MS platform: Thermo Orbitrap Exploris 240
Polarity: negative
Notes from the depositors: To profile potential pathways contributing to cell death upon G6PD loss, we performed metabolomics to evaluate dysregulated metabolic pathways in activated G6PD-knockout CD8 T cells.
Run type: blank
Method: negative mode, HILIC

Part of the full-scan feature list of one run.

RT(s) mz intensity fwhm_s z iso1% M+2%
150 566.551 2.6e5 10 1 46 -
150 538.520 2.5e5 9 1 35 -
150 398.363 1.8e5 6 1 28 -
150 236.105 1.4e5 6 - - -
150 517.338 1.4e5 7 1 32 -
150 289.217 1.3e5 6 - - -
150 329.152 1.1e5 5 - - -
150 461.400 1.0e5 5 - - -
151 165.041 1.2e6 11 - - -
151 146.966 7.5e5 16 - - -
151 351.184 2.9e5 7 - - -
151 194.082 2.0e5 7 - - -
152 205.159 4.8e7 6 1 15 1
152 199.170 2.0e6 6 1 11 -
152 265.181 1.4e6 6 1 14 -
152 356.316 8.6e5 6 1 21 -
152 339.927 3.1e5 17 - - -
152 370.332 3.0e5 7 1 22 -
152 296.296 2.0e5 6 1 21 -
152 424.379 1.3e5 6 - - -
152 411.326 1.1e5 4 - - -
153 313.078 1.5e6 6 - - -
153 269.212 4.9e5 7 1 18 -
153 381.195 3.1e5 6 1 12 10
153 247.170 2.7e5 6 1 15 13
153 402.020 2.0e5 7 - - -
153 396.348 1.5e5 6 1 24 -
153 297.047 1.5e5 14 - - -
153 442.353 1.3e5 6 1 28 -
153 444.190 1.3e5 7 1 20 -
154 277.166 4.4e6 7 1 9 6
154 337.187 2.8e6 6 1 11 5
154 221.154 4.3e5 8 1 11 -
154 251.165 2.8e5 7 1 15 -
154 278.165 2.7e5 6 1 14 14
154 235.134 1.1e5 7 - - -
155 211.134 3.8e6 8 1 13 -
155 112.986 6.8e5 13 - - -
155 185.155 6.1e5 6 1 9 -
155 299.259 2.9e5 10 1 18 -
155 298.166 2.9e5 6 1 15 -
155 248.165 2.6e5 7 1 14 -
155 301.166 1.1e5 8 - - -
155 342.301 1.1e5 6 1 24 -
156 417.322 4.0e5 8 1 24 -
156 361.186 1.1e5 7 - - -
157 239.060 2.9e6 7 1 4 9
157 223.028 7.8e5 7 1 3 8
157 237.150 4.9e5 6 1 11 -
157 240.059 3.9e5 7 1 6 6
157 414.358 1.2e5 7 1 23 -
158 389.290 4.2e5 7 1 20 -
158 232.171 3.2e5 6 1 11 -
158 118.005 2.2e5 56 - - -
158 223.134 1.8e5 7 1 14 -
158 265.130 1.7e5 6 - - -
158 354.337 1.2e5 9 1 20 -
159 171.139 8.5e5 7 1 10 -
159 221.103 3.3e5 6 1 6 7
159 141.017 1.6e5 69 - - -
160 155.002 4.3e5 27 - - -
161 473.218 2.5e7 6 1 31 5
161 89.024 5.4e5 40 - - -
161 827.402 5.0e5 4 1 56 -
161 293.161 3.7e5 5 1 8 -
161 271.228 3.2e5 8 1 15 -
161 449.174 3.2e5 4 1 25 32
161 476.192 3.2e5 5 1 22 -
162 413.197 5.1e6 6 1 28 4
162 279.124 3.2e6 6 1 16 -
162 94.981 2.6e6 9 - - -
162 457.187 6.3e5 6 1 28 3
162 253.145 3.8e5 7 1 16 -
162 85.029 2.2e5 6 - - -
162 115.040 2.1e5 8 - - -
162 497.179 1.7e5 7 1 26 -
162 133.066 1.2e5 6 - - -
163 145.051 5.9e5 7 1 5 -
163 219.103 3.1e5 8 1 12 -
163 445.187 1.7e5 5 1 22 -
163 337.133 1.4e5 7 - - -
164 94.981 3.0e6 5 - - -
164 114.936 6.0e5 8 - - -
164 123.902 2.9e5 6 - - -
164 116.934 2.7e5 8 - - -
164 125.900 1.1e5 4 - - -
164 385.178 1.1e5 5 1 16 -
165 157.123 2.8e5 9 1 8 -
166 165.041 3.9e5 6 - - -
166 154.947 3.0e5 16 - - -
166 251.114 2.9e5 7 1 7 5
166 235.953 2.0e5 27 - - -
166 147.084 1.7e5 3 - - -
166 474.222 1.3e5 6 - - -
167 94.981 3.4e6 6 - - -
167 172.958 1.1e6 16 - - -
167 166.984 3.0e5 7 - - -
167 232.925 1.3e5 14 - - -
167 173.957 1.1e5 15 1 10 -
168 336.899 2.7e5 13 1 20 11
